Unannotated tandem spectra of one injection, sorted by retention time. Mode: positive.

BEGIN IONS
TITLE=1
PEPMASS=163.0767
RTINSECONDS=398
105.036 57
163.075 100
END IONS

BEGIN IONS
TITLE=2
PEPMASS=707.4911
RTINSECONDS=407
149.124 1
227.133 1
291.236 1
295.132 1
295.231 1
325.132 1
337.105 2
349.228 1
351.206 1
355.296 2
364.749 1
365.061 2
365.137 20
366.136 5
367.185 1
372.229 1
445.228 1
516.181 1
530.225 1
553.420 1
691.431 1
704.458 1
704.531 1
705.305 1
705.390 1
705.448 1
705.484 1
707.487 100
END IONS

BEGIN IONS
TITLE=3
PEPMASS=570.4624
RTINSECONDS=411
119.987 17
133.053 11
133.088 27
163.078 64
164.080 37
165.087 10
177.097 16
215.109 13
217.158 12
221.125 15
233.067 11
239.101 10
261.106 11
267.158 19
268.165 22
309.184 13
316.303 11
323.233 15
327.171 18
355.286 12
369.291 12
425.197 11
509.345 11
553.428 37
554.408 20
567.380 11
567.454 11
570.457 100
END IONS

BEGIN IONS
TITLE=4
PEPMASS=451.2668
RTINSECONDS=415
131.034 4
133.071 6
152.072 7
160.124 8
166.119 6
183.094 4
187.096 7
203.129 5
211.067 6
235.098 4
239.128 5
243.165 5
251.134 4
277.224 4
281.163 5
295.226 8
337.202 5
387.247 4
390.216 4
390.311 5
420.289 5
435.276 7
436.335 7
437.254 5
448.305 8
449.216 7
449.254 10
451.266 100
END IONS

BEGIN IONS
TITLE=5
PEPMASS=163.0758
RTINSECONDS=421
105.034 39
163.075 100
END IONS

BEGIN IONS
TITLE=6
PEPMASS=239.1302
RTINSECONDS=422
105.035 43
109.101 17
111.101 32
117.077 24
163.082 100
164.004 23
164.068 28
205.191 23
221.099 13
223.208 31
END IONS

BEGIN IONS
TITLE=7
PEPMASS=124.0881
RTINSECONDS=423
121.467 5
124.089 100
END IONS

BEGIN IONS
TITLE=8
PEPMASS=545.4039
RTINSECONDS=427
117.066 7
117.094 8
119.921 6
135.118 6
161.132 8
175.115 8
200.165 6
215.185 5
233.075 28
253.155 7
258.195 8
260.096 6
261.098 15
271.154 6
337.103 96
338.105 16
343.203 6
356.247 6
366.146 7
397.193 6
405.253 6
447.356 5
467.306 7
484.353 6
505.348 6
543.313 7
543.366 6
545.397 100
END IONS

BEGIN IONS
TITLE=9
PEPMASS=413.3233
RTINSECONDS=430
95.078 5
99.083 5
107.050 5
133.082 5
161.121 5
183.050 6
189.155 5
201.142 5
203.171 5
205.203 6
215.127 6
215.176 6
240.107 5
261.110 7
271.133 6
276.291 5
279.192 5
281.211 5
285.169 4
296.233 7
299.254 5
372.209 6
397.282 10
397.346 6
411.276 5
411.315 13
411.361 59
413.324 100
END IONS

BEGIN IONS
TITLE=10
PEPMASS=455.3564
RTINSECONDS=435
95.087 6
163.152 8
167.094 5
191.073 8
191.178 7
215.025 5
215.188 8
222.177 7
229.196 9
237.907 8
251.124 7
268.220 6
271.085 7
271.153 12
291.171 7
317.290 6
395.321 15
395.362 6
413.374 7
413.420 5
418.386 7
419.324 5
421.303 8
435.277 6
437.335 9
439.346 15
453.342 8
455.353 100
END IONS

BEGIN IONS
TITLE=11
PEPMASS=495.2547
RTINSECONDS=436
139.039 2
183.105 2
211.178 2
213.151 1
218.171 1
269.141 2
283.156 2
287.170 2
311.206 1
327.292 1
337.140 2
363.164 2
369.299 2
383.082 3
383.111 3
383.143 2
384.130 1
394.296 2
439.200 10
440.174 2
440.209 2
441.198 2
461.355 1
479.393 1
492.384 1
493.322 7
493.350 7
495.259 100
END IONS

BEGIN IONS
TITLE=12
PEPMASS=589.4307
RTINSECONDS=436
97.068 5
101.052 5
108.039 4
200.041 4
215.164 3
233.103 4
237.079 3
252.192 4
265.134 4
275.115 3
299.163 4
303.204 3
307.259 4
317.153 3
317.248 5
352.274 5
377.200 4
393.355 8
395.208 8
411.367 32
412.359 4
435.275 4
436.309 4
586.277 4
587.226 4
587.305 5
587.423 5
589.434 100
END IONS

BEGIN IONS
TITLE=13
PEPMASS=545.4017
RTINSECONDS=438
131.076 2
149.116 2
163.081 3
167.034 3
170.087 2
203.128 2
230.992 2
233.045 2
233.085 5
249.147 2
263.221 2
333.248 4
337.068 8
337.106 40
338.108 12
339.074 3
351.208 2
365.136 2
370.226 2
381.183 2
425.358 2
475.297 2
487.188 2
504.310 2
507.218 3
543.324 4
543.395 3
545.401 100
END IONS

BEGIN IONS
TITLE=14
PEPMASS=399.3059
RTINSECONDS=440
111.120 100
163.104 23
185.000 42
186.145 60
189.166 84
198.217 65
205.197 77
256.046 21
281.246 22
283.934 56
310.256 71
311.279 88
341.283 49
361.285 60
365.328 42
369.997 23
379.265 44
379.327 81
380.336 61
381.343 68
382.338 68
383.300 62
383.331 55
386.159 23
397.256 35
397.299 61
397.339 79
END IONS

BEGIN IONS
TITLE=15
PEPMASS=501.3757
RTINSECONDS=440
147.119 56
193.176 49
199.034 47
221.055 48
227.104 44
227.139 68
233.086 44
261.099 100
262.093 76
267.154 77
277.156 60
281.208 48
297.083 54
299.256 46
308.206 46
313.052 57
344.219 50
353.170 48
355.178 62
387.241 56
426.196 50
441.200 48
481.216 50
483.314 46
483.365 41
498.247 51
498.286 56
499.424 45
END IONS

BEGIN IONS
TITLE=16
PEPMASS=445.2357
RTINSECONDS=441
154.096 12
171.113 8
173.140 8
177.126 8
179.064 12
191.109 7
235.248 11
255.176 9
259.032 14
261.125 8
289.129 8
301.188 9
305.185 7
315.102 11
367.344 9
393.318 11
393.354 11
403.323 9
409.304 12
411.367 8
412.352 8
425.335 9
426.332 10
427.360 9
429.311 9
443.271 14
443.329 73
445.231 100
END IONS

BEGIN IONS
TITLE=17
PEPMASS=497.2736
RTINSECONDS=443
99.049 4
131.086 4
133.107 5
159.129 5
215.142 5
218.091 5
227.135 7
241.190 4
261.111 5
277.196 6
277.221 9
295.220 6
329.004 4
385.147 7
403.325 4
404.333 5
441.170 8
441.197 6
443.205 7
459.379 4
479.411 4
481.351 5
495.179 5
495.212 5
495.261 12
495.321 8
495.356 5
497.269 100
END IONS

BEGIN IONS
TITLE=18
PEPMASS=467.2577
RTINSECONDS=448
109.105 15
134.086 13
150.095 10
177.126 14
186.130 14
189.117 15
209.095 13
221.126 11
232.178 14
233.083 11
244.220 11
264.237 9
271.239 9
310.130 11
321.245 11
365.189 13
367.148 14
367.177 10
367.215 14
383.216 12
423.300 11
447.361 21
451.315 10
465.254 13
465.305 19
465.352 33
465.394 26
467.264 100
END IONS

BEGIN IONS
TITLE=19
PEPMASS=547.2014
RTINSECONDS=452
109.111 5
125.092 6
153.065 8
183.101 6
203.091 4
215.127 7
233.002 8
233.077 37
233.108 4
234.079 5
242.054 4
252.106 4
263.151 7
291.101 5
293.198 5
335.131 5
336.998 5
337.107 100
338.068 7
338.108 29
339.112 4
348.217 4
378.138 4
447.236 6
480.206 7
532.388 7
545.340 11
545.389 12
END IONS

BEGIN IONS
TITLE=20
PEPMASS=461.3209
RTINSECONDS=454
93.034 14
163.076 24
175.135 15
215.115 14
221.231 15
237.179 14
240.113 14
243.144 21
259.149 15
291.172 14
397.310 18
399.369 18
409.255 16
409.299 17
409.321 16
409.360 57
413.335 14
424.330 17
427.316 19
427.362 29
428.345 16
441.353 16
443.302 28
443.334 46
445.365 100
459.308 26
459.348 14
461.317 20
END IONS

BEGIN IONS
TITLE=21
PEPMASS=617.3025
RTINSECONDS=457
179.071 29
211.086 20
243.210 28
258.162 18
259.029 20
261.144 23
269.056 16
269.126 21
290.112 16
315.089 31
335.174 18
337.111 53
381.270 14
389.137 15
401.351 14
427.352 17
435.281 15
500.337 14
515.226 16
551.318 23
578.345 17
614.365 18
614.435 20
615.296 34
615.348 32
615.433 57
615.472 22
617.307 100
END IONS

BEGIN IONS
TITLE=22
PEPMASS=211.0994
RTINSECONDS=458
99.039 19
105.031 62
147.063 8
149.056 100
150.068 42
END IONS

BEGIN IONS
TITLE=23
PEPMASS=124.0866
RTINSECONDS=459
124.086 100
END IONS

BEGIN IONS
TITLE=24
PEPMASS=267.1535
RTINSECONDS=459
95.082 11
164.093 14
173.102 16
249.134 10
251.226 11
267.157 100
END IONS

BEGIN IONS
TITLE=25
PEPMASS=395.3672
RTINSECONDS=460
91.055 12
93.068 11
97.063 9
97.101 13
123.116 9
137.103 10
145.089 10
149.135 12
159.122 13
181.115 11
215.183 12
239.245 9
241.192 10
242.205 8
253.253 16
267.222 13
270.229 10
275.272 9
285.251 15
288.226 10
302.127 10
337.079 11
337.105 14
375.241 8
376.338 11
393.224 11
393.303 20
395.368 100
END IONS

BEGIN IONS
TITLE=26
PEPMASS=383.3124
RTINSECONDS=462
93.066 8
99.010 9
109.070 7
131.064 7
151.076 6
171.122 6
173.079 9
175.145 9
186.028 6
187.110 6
191.177 6
192.185 8
228.037 9
228.160 7
239.223 7
247.170 6
254.222 7
273.161 8
285.156 6
298.138 6
307.067 6
313.216 7
338.340 9
347.269 12
363.335 7
365.298 8
381.145 18
383.311 100
END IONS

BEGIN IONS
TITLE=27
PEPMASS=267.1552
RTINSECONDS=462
91.935 53
97.091 14
109.109 82
126.141 42
133.086 46
135.120 57
149.129 62
177.165 68
248.254 100
249.145 25
256.103 14
265.126 57
265.256 96
END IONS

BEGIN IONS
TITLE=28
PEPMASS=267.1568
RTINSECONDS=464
95.088 13
107.073 6
109.099 9
123.115 6
139.151 8
151.093 8
163.152 8
165.128 6
177.162 6
185.104 7
207.208 7
227.238 7
248.223 9
248.243 7
249.147 17
249.195 7
249.982 7
250.127 4
265.150 7
265.259 7
267.159 100
END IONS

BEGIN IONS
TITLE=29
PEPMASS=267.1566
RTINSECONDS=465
109.111 79
135.123 79
164.124 66
189.010 87
195.110 81
205.200 47
215.178 73
247.226 81
249.117 58
254.714 56
265.243 100
END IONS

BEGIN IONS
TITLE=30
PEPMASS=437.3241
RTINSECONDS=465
100.128 24
175.153 24
190.114 27
217.200 40
224.111 31
233.143 25
271.000 20
272.248 20
279.238 24
291.196 23
299.209 27
305.145 23
306.245 20
309.237 21
311.252 26
311.275 31
324.242 25
325.295 26
327.246 28
340.233 28
352.218 26
399.323 23
418.337 20
420.166 20
421.339 25
435.211 26
435.278 100
435.316 61
END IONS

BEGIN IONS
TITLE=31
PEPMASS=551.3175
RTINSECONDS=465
153.105 4
183.152 3
249.126 5
266.246 4
267.143 8
277.098 5
277.193 6
309.289 6
311.254 7
315.296 4
337.098 4
338.112 12
339.106 9
353.120 3
354.251 4
377.174 4
399.310 5
433.117 5
435.348 5
449.251 8
461.214 4
495.266 8
496.251 5
505.349 4
513.290 4
515.397 4
549.382 11
551.325 100
END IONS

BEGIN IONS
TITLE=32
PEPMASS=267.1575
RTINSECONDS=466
145.903 8
173.049 8
267.157 100
END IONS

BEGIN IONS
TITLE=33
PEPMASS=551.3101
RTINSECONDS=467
99.063 4
234.089 3
261.158 5
263.167 3
302.174 4
305.238 3
337.106 4
337.164 3
338.073 4
338.122 4
339.111 3
362.301 3
379.167 5
381.300 3
403.176 3
421.178 5
449.244 3
452.272 5
461.446 3
477.099 4
477.226 3
479.252 3
495.277 4
511.355 4
549.269 3
549.310 6
549.381 8
551.313 100
END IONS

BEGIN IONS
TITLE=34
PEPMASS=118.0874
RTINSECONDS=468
100.042 22
118.087 100
END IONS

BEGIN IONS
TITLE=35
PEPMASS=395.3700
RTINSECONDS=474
91.050 13
107.087 22
119.090 8
120.085 11
123.081 10
133.103 13
145.074 10
146.105 9
155.090 11
158.114 10
165.153 12
187.146 15
199.150 9
201.116 9
202.171 8
207.213 8
212.033 8
229.191 12
241.213 13
256.289 11
257.230 16
270.126 7
284.346 10
298.259 10
373.329 10
393.217 11
393.342 26
395.365 100
END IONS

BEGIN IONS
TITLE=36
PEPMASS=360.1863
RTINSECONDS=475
101.866 10
105.032 17
105.110 4
163.030 10
163.079 100
164.059 11
164.082 13
195.133 8
273.149 8
310.181 10
END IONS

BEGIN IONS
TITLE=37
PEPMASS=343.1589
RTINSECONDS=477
95.039 5
95.090 5
105.024 10
105.036 7
163.076 100
164.082 16
165.088 4
213.153 5
218.185 4
242.201 9
289.108 4
289.183 5
324.202 6
324.273 17
326.220 4
END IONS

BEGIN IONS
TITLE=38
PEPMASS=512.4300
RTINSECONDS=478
86.070 11
95.033 8
112.086 14
121.102 11
126.094 11
138.090 8
156.101 17
189.182 8
192.185 9
217.184 8
224.034 11
224.165 9
227.129 11
233.082 8
235.065 10
245.154 10
291.127 11
337.105 11
364.840 8
378.222 8
409.266 8
451.325 10
471.310 8
495.411 10
497.165 9
509.402 8
510.322 12
512.435 100
END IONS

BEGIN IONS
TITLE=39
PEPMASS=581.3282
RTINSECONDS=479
109.102 12
111.118 11
180.990 9
181.896 10
200.120 11
205.091 10
212.092 10
249.153 13
263.017 11
267.142 20
269.233 12
276.055 15
280.119 10
295.160 11
333.142 11
337.073 12
337.113 13
340.114 9
369.140 11
433.296 10
464.302 12
479.262 14
507.211 10
514.342 11
542.399 11
579.331 10
579.431 11
581.327 100
END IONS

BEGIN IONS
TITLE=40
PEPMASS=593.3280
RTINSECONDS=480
105.065 4
175.091 4
183.024 3
183.112 4
195.176 4
227.123 3
244.211 4
262.117 3
271.230 4
273.194 5
277.204 5
280.243 4
283.230 4
290.154 4
309.275 4
315.249 4
337.076 4
363.240 3
370.158 3
411.188 4
481.177 5
481.202 4
493.288 5
537.156 4
537.265 12
550.359 4
591.433 4
593.330 100
END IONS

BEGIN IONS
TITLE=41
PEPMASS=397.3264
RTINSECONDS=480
133.102 81
157.112 71
159.115 60
170.220 70
182.100 100
213.167 64
241.182 64
246.084 37
255.167 59
255.225 57
286.269 42
311.203 17
326.295 61
337.104 30
339.285 69
340.295 40
361.296 45
381.340 58
381.395 61
383.126 18
386.432 18
395.315 69
END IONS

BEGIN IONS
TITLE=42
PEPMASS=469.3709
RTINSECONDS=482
149.097 23
166.068 29
172.123 24
175.150 56
188.149 26
193.117 21
201.167 24
203.163 39
205.181 22
207.179 31
215.146 26
229.182 22
241.193 29
241.249 21
244.207 27
247.164 25
250.208 24
255.209 23
257.205 22
261.185 39
320.227 30
327.194 22
391.331 20
392.341 27
409.342 43
452.369 22
467.374 30
469.374 100
END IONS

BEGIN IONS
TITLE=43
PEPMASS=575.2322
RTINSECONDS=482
103.049 9
103.072 15
107.087 9
109.050 11
173.097 12
183.132 10
191.006 9
211.029 10
233.038 9
257.032 17
261.114 40
263.004 13
319.276 9
321.229 9
337.102 77
338.115 11
339.038 9
357.299 14
365.135 100
366.142 21
385.322 13
411.310 12
444.224 12
444.247 12
499.138 12
556.459 13
573.364 10
573.413 10
END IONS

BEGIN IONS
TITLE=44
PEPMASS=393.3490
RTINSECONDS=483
83.071 29
93.067 24
97.090 19
111.046 27
125.134 19
131.084 32
133.074 22
137.094 20
145.101 29
147.111 31
157.100 24
159.100 21
173.137 30
195.125 21
199.126 20
199.147 21
213.153 20
221.201 19
222.231 22
225.167 19
241.201 20
254.202 19
255.207 39
289.227 19
301.278 32
378.294 22
378.342 24
393.348 100
END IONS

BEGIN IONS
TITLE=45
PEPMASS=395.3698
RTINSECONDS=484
85.104 43
106.073 34
111.124 41
123.090 27
132.069 44
142.073 26
144.085 26
145.004 28
145.098 55
159.118 34
163.152 38
197.075 31
213.177 41
239.191 29
253.198 36
255.215 65
256.173 32
295.244 29
296.224 29
303.316 30
307.253 26
315.314 28
337.068 28
337.105 54
377.305 41
379.379 26
393.292 34
393.343 100
END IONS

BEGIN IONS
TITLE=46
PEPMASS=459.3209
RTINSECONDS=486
125.038 13
160.120 9
161.133 7
163.071 13
167.097 11
175.155 10
177.158 8
191.180 13
193.112 6
209.138 7
220.119 11
221.146 8
229.202 6
230.183 9
233.075 9
233.145 9
244.218 7
263.176 8
269.193 7
301.203 10
319.267 13
411.315 8
439.356 39
440.365 27
441.349 24
457.283 9
457.366 60
459.326 100
END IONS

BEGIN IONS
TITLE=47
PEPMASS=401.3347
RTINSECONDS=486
95.074 25
107.046 23
109.106 33
137.123 27
145.103 32
159.118 39
163.110 24
163.150 23
175.109 33
175.138 24
177.126 36
191.184 23
195.139 23
199.138 25
203.151 23
211.144 29
231.174 32
243.171 29
257.210 26
259.245 24
271.245 27
275.239 30
291.268 35
328.282 29
383.290 32
383.333 100
384.319 24
399.320 54
END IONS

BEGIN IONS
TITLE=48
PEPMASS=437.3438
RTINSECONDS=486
97.089 10
141.118 15
152.948 4
183.118 9
187.144 12
219.218 9
226.924 6
231.178 12
238.186 8
240.155 11
255.202 10
280.240 9
318.281 12
324.146 9
330.113 13
334.394 4
335.264 10
395.223 14
408.319 7
418.367 11
419.330 13
421.320 9
421.363 10
435.234 5
435.285 13
435.322 15
435.367 22
437.339 100
END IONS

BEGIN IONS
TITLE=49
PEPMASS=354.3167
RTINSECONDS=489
95.015 59
141.086 35
151.140 24
221.223 26
222.026 38
223.204 10
251.178 16
258.167 19
331.177 29
331.299 100
332.285 22
335.338 29
352.294 16
352.326 34
END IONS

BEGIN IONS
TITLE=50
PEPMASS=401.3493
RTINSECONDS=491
95.093 31
96.090 26
105.032 29
119.063 24
135.122 24
147.113 27
156.089 22
160.118 34
161.131 31
162.142 23
165.093 23
187.165 23
191.062 25
197.003 31
219.208 23
228.181 23
239.174 24
241.194 29
254.211 21
255.186 27
271.170 25
365.311 25
381.320 40
381.359 31
382.345 27
383.302 23
399.305 73
399.345 100
END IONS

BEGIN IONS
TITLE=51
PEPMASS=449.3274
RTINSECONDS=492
151.075 6
157.105 6
161.091 8
190.164 4
240.154 5
259.247 7
275.167 8
285.144 4
297.145 6
303.264 10
305.185 6
307.259 8
344.198 5
376.229 8
404.302 4
411.293 5
411.385 4
412.332 4
413.373 4
415.334 4
415.360 6
431.351 9
444.900 6
446.120 4
447.257 10
447.322 19
447.808 4
449.322 100
END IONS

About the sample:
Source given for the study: environmental samples
Acquired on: maXis
Study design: Soil swabs were collected near human cadavers placed outdoors at three facilities across four seasons to follow metabolite changes during decomposition. Blank swabs and solvent blanks were included.
Sample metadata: treatment: cadaver decomposition; method: reverse phase C18, positive ESI, maXis II; material: soil swab near human cadaver; setting: semi-arid steppe facility
Title: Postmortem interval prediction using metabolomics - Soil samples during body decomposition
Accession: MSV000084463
